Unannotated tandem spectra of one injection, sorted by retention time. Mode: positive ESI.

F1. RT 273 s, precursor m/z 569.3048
111.0742 4
133.0838 5
145.0111 4
184.0751 4
189.1140 5
201.1555 4
215.1277 27
269.1413 4
303.1794 4
351.1417 6
397.2062 4
415.2333 5
417.2449 4
423.2422 4
549.3124 8
549.8174 4
551.2543 5
551.3200 9
553.3032 5
553.3416 5
557.2997 7
566.3059 14
566.3726 12
566.8126 12
567.2692 16
567.3069 17
567.7946 6
569.3086 100

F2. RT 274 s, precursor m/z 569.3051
89.0596 11
121.0738 6
133.0843 7
169.1235 4
171.0991 9
177.1120 6
189.1132 8
197.1196 4
209.1276 4
215.1257 40
216.1312 10
233.0673 4
243.1194 4
245.1530 4
251.1367 4
259.1507 5
347.2052 7
475.2816 3
549.3041 4
550.3157 4
553.3019 5
564.2839 4
566.2954 25
566.3757 11
566.7928 8
567.3232 16
567.3816 5
569.3060 100

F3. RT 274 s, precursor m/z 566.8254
114.0679 11
125.0946 19
133.0862 20
155.1052 9
157.1240 8
171.1027 9
177.1143 13
197.1205 14
201.0978 7
211.1324 15
215.1277 100
223.0732 7
241.0927 8
245.0802 9
296.1928 7
373.2323 9
385.3153 8
444.0614 11
448.2743 7
461.7807 7
465.2696 8
473.2757 9
549.3076 8
563.3669 18
564.3029 23
564.3505 18
564.3835 18
565.3004 23

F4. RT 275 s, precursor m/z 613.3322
87.0409 3
125.1040 4
133.0855 6
153.0930 5
153.1377 3
171.1389 3
172.1015 3
189.1123 5
215.1284 30
216.1290 6
229.1103 3
277.1609 3
303.1866 6
397.2121 4
434.2626 4
454.7889 3
459.2639 3
518.7853 6
540.2984 7
585.3119 3
593.3226 5
593.3581 3
595.8466 3
610.3180 25
610.8367 16
611.3220 12
611.3481 11
613.3281 100

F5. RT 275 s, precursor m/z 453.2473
93.0686 5
96.0881 5
99.0373 5
99.0835 6
107.0822 5
121.0941 6
157.1027 5
163.1124 5
183.0661 6
192.1268 5
194.1270 6
209.1143 8
225.1065 5
227.1248 5
233.0691 5
239.1435 5
277.1677 5
301.1782 5
303.1299 5
315.1943 5
383.0348 5
400.7614 5
433.1990 5
433.2620 6
446.2442 5
451.2614 16
451.3054 7
453.2454 100

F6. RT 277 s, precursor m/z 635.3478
125.0947 5
133.0858 7
143.1061 4
171.1023 5
177.1075 4
200.1337 3
201.1101 5
215.1269 37
216.1306 4
227.1285 5
240.1497 3
241.1381 3
259.1546 6
303.1808 8
347.2050 3
391.2269 3
474.2390 3
493.2651 3
563.2977 3
597.3374 3
615.3450 5
617.3653 5
631.8710 4
632.3443 15
632.8515 13
633.3542 22
633.8217 3
635.3433 100

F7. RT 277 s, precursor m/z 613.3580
87.0479 8
89.0586 15
93.0713 10
95.0880 12
101.0580 8
125.0951 14
133.0872 13
139.0721 8
152.1127 7
171.0990 9
189.1098 10
197.1188 8
215.1269 100
216.1311 15
227.1321 9
233.0797 7
240.1560 9
303.1874 9
397.2231 7
469.2307 8
514.3090 10
519.3048 11
557.4321 9
579.3968 9
610.3117 23
610.8276 18
611.3092 29
611.3411 35

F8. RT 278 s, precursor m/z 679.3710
89.0607 7
121.0753 8
125.0984 8
133.0879 13
175.1097 4
189.1125 6
215.1295 68
216.1294 13
227.1243 5
241.1422 5
259.1508 11
263.0828 4
269.1453 6
273.1347 4
277.0881 6
347.1873 9
387.2440 6
419.2331 4
446.7573 4
574.3475 5
625.7598 4
659.3733 7
659.8821 6
676.3624 23
676.8873 28
677.3071 7
677.3902 33
679.3680 100

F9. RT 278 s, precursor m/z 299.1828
109.0998 6
113.0632 9
121.1040 6
123.1155 5
131.0853 6
146.0360 7
151.0317 4
153.0583 7
154.0311 5
162.9677 5
165.0944 9
171.1019 4
181.1221 4
198.9975 6
201.1618 5
209.1542 5
221.0525 5
228.0999 7
235.1544 6
240.1218 6
241.0723 6
255.1163 5
259.0220 6
267.0443 8
279.2105 4
289.1703 5
293.1222 6
299.1823 100

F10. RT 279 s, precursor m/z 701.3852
89.0586 8
125.0982 6
133.0828 6
155.1040 5
207.1114 4
215.1255 34
216.1300 12
259.1527 10
303.1855 7
306.1072 4
317.1913 5
325.1760 6
363.1749 4
379.2089 5
387.2323 6
419.2272 5
515.3008 4
681.3789 5
681.8798 5
684.3389 5
697.8951 5
698.3690 6
698.4205 8
698.9013 23
699.2956 8
699.3901 24
699.8704 7
701.3817 100

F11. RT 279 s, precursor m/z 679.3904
89.0604 11
97.0995 8
133.0850 17
184.0711 9
189.1125 17
215.1269 100
216.1290 17
303.1720 12
304.2021 10
343.1628 9
347.2023 12
351.1715 9
353.2292 8
363.2060 9
372.2228 9
409.1717 9
538.3326 10
547.7927 10
585.3372 8
600.2700 10
634.3140 9
662.4023 11
668.3857 10
676.3748 21
676.8870 38
677.3469 14
677.3882 26
677.8618 10

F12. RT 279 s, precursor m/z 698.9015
89.0584 19
121.0747 32
125.0965 28
133.0850 33
157.1323 20
171.0984 31
184.0754 22
215.1278 100
216.1281 34
229.1297 19
259.1557 35
308.1624 21
317.1765 20
336.1851 20
347.2060 24
349.1913 22
359.2220 19
391.2393 26
435.7073 20
600.3134 22
606.3322 19
647.4261 22
681.8880 19
695.3347 19
695.4124 44
696.3792 54
697.3555 62
698.8950 43

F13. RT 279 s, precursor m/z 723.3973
89.0580 6
177.0908 5
199.1343 7
207.1459 6
215.1255 45
216.1267 7
247.0287 5
259.1538 9
291.1960 6
303.1821 7
304.1766 6
311.0835 8
335.2055 6
397.2369 5
431.2024 6
494.6958 5
518.3046 5
540.2951 7
560.2897 6
667.4293 6
704.4401 5
707.4187 5
709.7689 5
719.4498 6
720.3860 19
720.9164 32
721.3934 29
723.3946 100

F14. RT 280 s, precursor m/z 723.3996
85.0592 7
89.0606 10
149.0600 9
149.0959 9
159.0970 9
184.0695 13
215.0902 9
215.1292 88
216.1261 15
242.1387 8
321.1308 9
367.1762 10
377.2104 8
415.2384 9
435.2485 7
519.2892 9
593.3252 9
627.3636 9
629.3859 12
705.4085 8
719.4201 11
720.3762 17
720.4359 18
720.4849 8
720.8798 12
721.3977 35
721.8886 18
723.3972 100

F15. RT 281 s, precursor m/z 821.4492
219.1167 6
223.1297 6
261.1474 7
274.2787 9
309.1181 7
316.2254 6
373.1895 7
380.0951 6
426.3230 7
450.6948 6
467.2510 6
512.7419 6
517.1504 6
633.3071 6
636.8004 7
663.8329 7
738.6476 6
778.4272 7
781.3581 6
815.9080 7
817.4473 12
818.4281 6
818.4767 15
819.3900 6
819.4393 7
819.4857 19
819.9296 6
821.4472 100

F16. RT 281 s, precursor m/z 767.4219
81.0726 18
125.0949 14
179.0931 13
201.0365 11
215.1269 100
216.1301 15
228.1399 10
233.0722 18
287.1723 16
303.1447 10
347.2001 13
369.1592 14
417.1983 12
453.6814 12
475.2548 10
543.7747 12
615.3509 11
623.3047 10
705.3913 10
757.4092 13
763.8944 12
764.4045 12
764.4764 18
764.5162 22
764.9318 18
765.4207 14
765.4914 11
767.4253 69

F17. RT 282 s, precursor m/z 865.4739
121.0703 7
126.0893 7
216.1271 10
271.0919 7
310.0601 9
313.1474 7
319.2213 7
331.1139 6
368.2517 6
371.2741 7
393.2149 8
410.6893 8
438.2640 7
453.2502 6
549.3435 7
559.0281 9
593.8491 7
660.7114 7
750.3992 9
785.4094 8
857.4299 6
861.5060 14
862.5106 11
863.3315 10
863.4401 13
863.4973 21
863.5748 10
865.4730 100

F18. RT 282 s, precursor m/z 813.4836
120.0792 6
141.0947 5
161.0598 6
167.0702 5
178.9971 5
191.1424 7
215.1257 5
241.1347 5
244.9406 5
245.0678 7
293.1162 5
321.2551 7
387.1779 5
389.1577 5
417.1623 5
428.2952 6
451.1223 6
452.2621 6
495.3079 5
541.3180 5
549.2836 5
594.0714 5
809.4279 7
809.5160 8
809.9186 7
811.4459 14
811.9438 12
813.4854 100

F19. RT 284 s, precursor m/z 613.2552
89.0585 15
109.1028 12
133.0891 11
171.1425 11
175.1073 11
180.0677 10
199.1338 32
213.1089 23
215.1226 13
227.0580 14
227.1225 17
231.0515 18
253.1427 11
263.0739 19
301.0891 10
337.1989 21
387.1108 11
397.1539 11
411.2432 15
437.2338 12
443.1528 19
453.2440 12
532.2933 15
597.2880 11
604.8376 11
610.2889 45
611.3381 85
613.2524 100

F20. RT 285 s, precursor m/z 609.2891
81.0682 4
131.0905 5
145.1053 4
169.1233 3
195.0666 3
199.1258 3
200.0884 3
201.1526 3
227.0549 4
227.1242 4
303.1360 3
310.2345 4
333.1703 4
345.2234 3
358.2202 4
391.2024 3
421.1830 5
423.1974 7
435.1733 6
436.2017 3
447.2682 4
469.2959 4
548.3231 3
581.3446 3
593.3433 5
606.3279 5
607.3044 10
609.2883 100

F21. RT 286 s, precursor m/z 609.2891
89.0626 3
125.0592 4
184.0715 6
199.0943 3
200.1339 4
209.0532 4
209.0781 5
215.1232 4
227.1274 7
245.1359 3
267.1201 3
275.1442 3
279.1497 3
293.1802 3
399.2367 4
423.2017 6
424.2026 4
435.1893 10
489.7492 4
582.3256 3
591.3371 4
591.8487 3
605.8261 4
606.3250 5
607.3043 7
607.3452 12
607.3792 7
609.2889 100

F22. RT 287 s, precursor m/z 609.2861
124.0899 8
133.0825 10
141.0923 11
153.0920 7
161.0928 8
171.1022 18
184.1112 7
227.1247 13
295.1293 8
351.2176 10
390.2413 9
416.2148 7
423.2034 9
445.1392 8
495.0142 7
571.3482 9
571.4109 7
575.3578 8
584.3231 8
588.3613 9
595.3719 7
606.3357 26
606.8338 10
607.2606 7
607.3097 23
607.3515 22
607.4487 9
609.2847 100

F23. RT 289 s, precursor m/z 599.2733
119.0849 14
121.0995 9
133.0847 13
171.1005 18
199.0635 10
207.0662 9
209.0509 17
213.0413 17
213.1148 9
227.0627 19
227.1244 20
233.0689 12
245.0706 19
267.0970 9
273.1503 10
325.1971 10
369.1711 10
407.1978 9
411.1651 39
426.1856 12
437.2328 14
439.1592 22
593.3326 12
596.3394 16
596.8389 13
597.3067 45
597.3564 41
599.2773 100

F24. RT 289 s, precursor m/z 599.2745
117.0906 21
119.0874 13
133.0886 12
139.0728 15
165.0493 13
171.0982 19
184.0722 12
199.1326 24
215.1272 33
227.0562 12
227.1273 26
233.0703 13
245.0736 14
245.1353 12
283.0831 15
301.0998 13
411.1681 16
413.2205 12
426.1861 16
541.2940 15
563.3070 16
585.3250 12
585.3829 13
595.3424 13
595.8375 14
596.3273 32
597.3477 84
599.2808 100

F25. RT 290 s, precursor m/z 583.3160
125.0949 2
133.0871 4
166.0846 2
171.1374 6
199.1316 8
200.1342 3
215.1270 4
227.1269 2
303.1588 3
303.2199 3
309.0908 2
314.1565 2
343.1417 2
395.2002 7
397.2095 2
409.2179 7
423.2004 2
437.2171 3
438.2206 2
549.3421 3
551.3458 4
563.3264 3
580.2481 3
580.3145 8
580.7983 3
581.2748 4
581.3264 9
583.3104 100

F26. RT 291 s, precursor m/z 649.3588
109.1028 7
153.1018 6
155.1076 8
171.1382 36
172.1450 8
173.1350 7
184.0735 8
199.1297 10
215.1286 18
227.1241 8
241.1422 6
319.1911 10
323.2655 9
333.1715 7
335.1835 7
369.1979 11
409.2218 7
423.2188 7
433.2164 7
463.0152 6
513.2813 8
633.3719 8
639.3694 7
646.3507 29
646.4330 14
646.8734 30
647.3537 24
649.3580 100

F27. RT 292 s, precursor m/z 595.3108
125.0964 7
179.1106 6
193.1209 6
199.1330 16
200.1444 6
209.0754 8
213.1672 6
215.1304 12
230.1326 7
265.1669 5
323.2572 6
351.2107 6
407.2029 9
409.2268 10
421.2449 6
458.5288 6
466.2539 6
528.7534 6
540.7979 6
591.8073 7
591.8497 9
592.1868 6
592.2612 8
592.3434 14
592.3857 9
593.2852 11
593.3512 21
595.3115 100

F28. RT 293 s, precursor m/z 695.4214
95.0855 7
177.1106 9
184.0743 10
216.1281 11
219.0366 7
220.0368 7
233.1432 10
259.1494 8
269.1416 11
287.1844 10
313.2355 10
323.1892 7
357.2002 12
358.2124 13
400.0977 6
609.8780 7
642.3824 8
660.4179 7
691.3733 12
691.9438 10
692.3780 10
692.4341 14
692.9189 23
693.1849 9
693.3390 10
693.3889 83
693.8892 39
695.4207 100

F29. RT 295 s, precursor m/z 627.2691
125.0996 6
195.0353 7
209.0504 8
213.1107 7
227.1258 25
229.1424 5
231.0528 6
245.0698 17
263.0794 8
395.2790 6
427.2279 8
439.1714 25
440.1656 12
453.1834 14
457.1783 18
471.1927 8
560.0170 5
607.3828 6
623.0299 6
623.3763 7
624.0349 72
624.3112 13
624.3430 10
624.3737 8
625.0458 16
625.2708 7
625.3503 23
627.2679 100

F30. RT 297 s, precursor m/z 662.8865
125.0960 24
135.1185 16
171.1033 22
185.1176 16
209.1196 20
215.1265 41
225.1473 16
227.1292 32
239.1618 20
265.1490 25
277.2287 22
313.1636 17
347.1756 19
351.2130 22
361.1818 27
397.2171 19
398.2295 18
471.2660 25
475.2614 17
563.3230 16
568.7977 16
579.2996 17
623.3508 22
659.3945 50
659.9005 17
660.3224 25
661.3402 45
662.8850 100

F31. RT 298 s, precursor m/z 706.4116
83.0852 9
123.0428 13
175.1144 10
209.1199 10
215.1285 22
227.1256 14
231.1692 10
239.1637 16
321.2458 18
335.2316 15
339.2567 11
395.2145 12
405.2352 14
607.3458 10
624.3489 10
627.3586 11
667.3841 10
678.4463 10
686.3836 14
691.3320 10
703.3798 17
703.4260 21
703.8640 11
703.9145 21
704.3868 24
704.4273 22
704.7350 11
706.4103 100

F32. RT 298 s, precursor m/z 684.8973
91.0521 12
95.0949 12
125.0916 17
133.0860 16
153.1289 12
191.1016 15
199.1321 14
215.1301 34
233.1255 14
239.1681 15
247.1429 13
259.1525 14
277.0923 11
339.2481 17
437.1969 14
512.6800 12
596.3431 13
609.3350 12
649.4005 13
667.3865 12
676.3683 11
681.3467 60
682.3472 62
682.3953 14
682.8846 20
683.3162 38
683.3678 48
684.9013 100

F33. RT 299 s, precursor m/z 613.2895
87.0451 7
119.0856 8
177.1124 7
189.1126 7
209.0500 16
227.1334 10
245.0723 8
245.1423 7
261.0622 9
283.0851 16
301.0936 8
323.2660 8
325.1649 7
329.1693 8
387.1653 7
423.1952 7
425.1858 40
453.1834 24
455.2215 7
595.2895 7
595.3873 8
597.3269 11
601.3554 10
610.3431 19
610.8210 17
611.3098 51
611.3379 44
613.2927 100

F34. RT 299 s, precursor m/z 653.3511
89.0574 12
113.0614 10
121.1000 12
133.0837 11
135.1158 10
189.0264 8
199.1362 13
215.1271 19
233.1358 9
321.2474 9
337.2401 9
351.2005 13
363.2213 9
465.2450 13
519.3411 8
577.3394 8
613.2843 9
614.3097 11
619.3532 12
649.4081 9
649.8684 17
650.3768 12
650.4511 15
650.8776 10
651.2869 11
651.3220 22
651.3642 27
653.3518 100

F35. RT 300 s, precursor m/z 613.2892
123.0790 6
125.0981 9
167.0676 8
199.0664 12
199.1354 9
209.1203 6
215.1322 9
227.0554 10
227.1244 16
229.1348 8
245.0704 18
263.0790 11
283.0906 6
293.2167 7
301.1006 7
303.1091 7
321.2451 8
353.2191 7
384.2332 6
425.1870 26
426.1862 14
443.1929 9
460.2646 8
597.3773 7
610.3407 12
611.3033 26
611.3387 35
613.2902 100

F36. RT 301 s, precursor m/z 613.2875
89.0595 15
181.0878 13
193.0688 11
199.1076 10
215.1269 13
227.0603 18
255.1575 11
265.1733 12
267.1617 14
301.0991 15
373.2291 12
374.2145 10
383.2180 10
423.1971 14
425.1884 39
437.1933 14
500.6117 11
520.5983 11
579.3297 14
593.3237 16
599.3337 14
610.3081 16
610.3623 21
610.3977 12
610.8589 18
611.3171 75
611.3544 100
613.2902 68

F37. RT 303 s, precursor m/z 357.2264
85.1061 12
89.0426 8
97.1016 17
106.0878 8
113.0905 9
123.1006 7
125.0952 19
139.1041 7
143.0849 7
149.0902 9
227.1284 14
228.1107 11
229.1329 7
243.0671 7
253.2315 8
269.0508 8
272.1129 10
277.2160 7
278.1750 7
291.2377 8
304.2053 9
305.2000 7
312.2248 9
327.1498 7
347.7222 9
355.1827 12
355.2127 10
357.2234 100

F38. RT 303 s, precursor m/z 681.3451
87.0455 5
123.0415 4
196.1291 4
215.1266 11
267.1252 14
277.2157 4
303.1836 4
321.2534 5
337.2328 7
397.2179 4
431.1497 5
437.1883 4
437.2198 6
493.2305 7
519.2877 5
536.8320 4
544.3406 5
640.3662 6
664.5840 4
674.3737 5
677.3801 4
678.3422 7
678.3973 17
678.8815 7
679.3262 6
679.4034 12
679.4583 18
681.3469 100

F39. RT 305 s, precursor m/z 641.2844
135.0813 6
171.0974 5
199.1285 4
209.0489 7
213.1279 6
223.0601 5
227.0575 8
227.1285 37
228.1324 4
237.1572 4
245.0705 24
246.0723 4
263.0767 8
267.1653 6
301.1006 5
335.2183 4
383.2123 6
401.2040 4
453.1781 41
454.1811 15
469.2426 5
471.1945 14
472.1891 9
638.3699 7
638.8549 6
639.3317 14
639.3643 17
641.2838 100

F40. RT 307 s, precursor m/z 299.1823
81.0342 5
88.9514 4
91.0531 5
95.0878 5
109.0994 9
121.0996 5
145.0917 5
151.1463 4
155.0798 7
155.1076 8
163.1065 7
166.9642 5
185.1357 5
188.1130 5
211.0643 4
220.1000 5
250.1295 4
252.2408 5
261.2242 4
263.1971 17
270.1350 5
279.2015 5
279.2365 10
280.2336 6
281.1452 4
281.2114 15
297.2365 16
299.1823 100

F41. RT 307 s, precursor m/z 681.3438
109.1004 4
125.0951 5
142.0957 3
177.1127 4
184.0742 8
189.0892 4
197.1354 4
217.1470 5
241.1546 4
321.1922 4
385.1776 4
397.2173 4
398.2245 4
437.2180 7
453.1796 5
475.3372 3
493.2453 11
523.2091 4
539.2416 4
607.3407 4
665.3616 4
677.8789 4
678.3965 19
679.2443 4
679.3219 12
679.3499 11
679.4605 42
681.3427 100

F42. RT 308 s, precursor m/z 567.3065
119.0834 9
133.0868 17
171.1019 13
195.1024 10
199.1293 16
206.0991 8
215.1242 10
233.0678 9
246.1290 8
295.2201 10
302.9748 8
325.1706 8
349.2472 8
364.2124 8
379.2206 10
395.1994 8
409.1986 8
409.2189 15
413.2160 11
419.2642 9
454.2921 9
530.3370 8
544.3096 8
560.8030 8
564.3600 19
565.3569 35
565.8040 12
567.3133 100

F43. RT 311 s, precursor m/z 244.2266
81.0724 13
95.0836 6
97.1044 7
99.1161 6
110.1085 10
116.9916 10
125.1005 7
131.0116 8
146.9735 5
153.0934 7
159.0934 9
165.0213 8
175.0464 6
177.1635 6
183.1758 10
184.1090 5
195.1031 8
202.8555 6
203.0273 5
203.0835 13
206.1015 8
212.1082 6
212.1252 7
227.2318 9
239.0388 7
242.0002 5
242.1099 11
244.2288 100

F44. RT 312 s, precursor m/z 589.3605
81.0721 21
125.0956 37
151.1155 26
171.1022 40
201.1160 21
227.1279 38
241.1443 50
245.1353 33
383.2476 27
384.2481 27
387.2328 42
388.2387 25
401.2486 100
415.2296 31
429.2466 28
430.2447 43
553.3410 87
554.3428 36
557.9990 23
570.3502 24
571.3430 87
572.3477 25
586.0488 31
586.3126 53
586.3324 51
586.8432 23
587.3399 92
587.8511 34

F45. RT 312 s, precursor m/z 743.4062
89.0605 36
119.0793 27
139.0739 26
143.1060 38
189.1145 29
199.1409 44
215.1238 83
245.1323 34
261.0681 22
275.1215 22
277.1054 22
341.2099 25
381.2695 24
409.2598 26
436.2488 26
473.2416 38
483.3887 22
553.3060 26
578.3255 27
587.3233 23
664.8762 22
719.3963 34
727.4370 22
739.3979 34
739.9454 56
740.4111 72
740.9069 37
741.4328 100

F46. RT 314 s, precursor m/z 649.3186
97.1017 5
125.0940 6
133.0835 6
177.1109 11
215.1232 7
217.0598 6
227.1279 10
271.1495 5
291.1980 5
297.1099 5
323.2602 8
335.2156 9
337.1073 7
338.1053 8
423.1945 6
457.2376 6
462.2122 8
475.2392 5
632.3342 5
645.4068 10
646.0107 7
646.3564 20
646.3976 11
646.7932 5
646.8837 7
647.3577 14
647.4034 11
649.3192 100

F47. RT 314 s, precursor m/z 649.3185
117.0665 4
131.0815 4
133.0837 5
157.1212 4
169.1206 4
177.1110 6
199.1247 8
219.1037 4
225.1471 4
227.1330 4
249.1101 8
293.1980 6
321.2433 4
323.2573 4
333.2040 7
335.1629 5
335.2202 9
335.2458 5
383.2061 4
409.2956 4
425.3061 4
461.2065 4
645.8458 5
646.3416 9
646.3843 9
647.3641 15
647.4127 12
649.3234 100

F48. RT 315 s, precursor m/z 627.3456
133.0854 9
149.0934 7
163.1070 8
181.1219 10
199.1320 11
209.1169 13
215.1266 21
227.1313 26
241.1441 8
255.1460 7
369.2331 7
383.2072 17
385.2150 10
395.9746 8
439.2346 14
453.2433 14
455.2688 7
545.3925 8
563.3691 10
592.3327 8
609.3301 17
624.0345 100
624.3439 16
624.3974 8
624.8483 8
625.0316 13
625.3182 53
625.4094 9

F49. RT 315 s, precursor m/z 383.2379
95.0846 7
106.0862 15
108.0881 8
125.0971 9
135.0778 8
149.0972 7
151.1109 8
165.0858 9
171.0949 10
191.1495 9
208.9650 7
237.1134 7
247.0464 10
255.1216 9
265.1160 12
271.1143 8
277.2117 9
279.2303 7
292.2007 9
295.1273 9
322.2032 14
338.2417 7
341.0214 7
343.1464 9
350.1955 8
368.3190 23
381.2487 33
383.2426 100

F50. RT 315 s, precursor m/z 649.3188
133.0877 5
175.1126 6
177.1225 6
184.0747 9
185.1220 7
191.1015 5
199.1302 15
215.1221 6
229.1443 10
242.1570 5
249.1104 8
293.2286 5
317.1339 6
383.2392 6
430.1506 5
441.2790 6
441.3339 5
461.7491 5
559.3225 5
611.3356 5
640.0076 5
645.4187 9
646.3950 20
646.8332 7
646.9033 6
647.3633 27
647.4286 8
649.3214 100

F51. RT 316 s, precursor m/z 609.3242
99.0749 5
133.0829 6
163.0724 5
165.1006 6
227.1299 6
306.2043 5
365.1581 5
387.2778 5
399.2411 8
421.2196 10
423.1841 6
427.3510 19
435.2422 6
436.2343 7
447.2007 5
463.2185 5
477.1483 5
501.1999 5
524.7289 6
560.7939 5
575.3326 11
605.8270 5
606.3369 18
606.3892 14
606.4288 7
606.6246 5
607.3374 51
609.3262 100
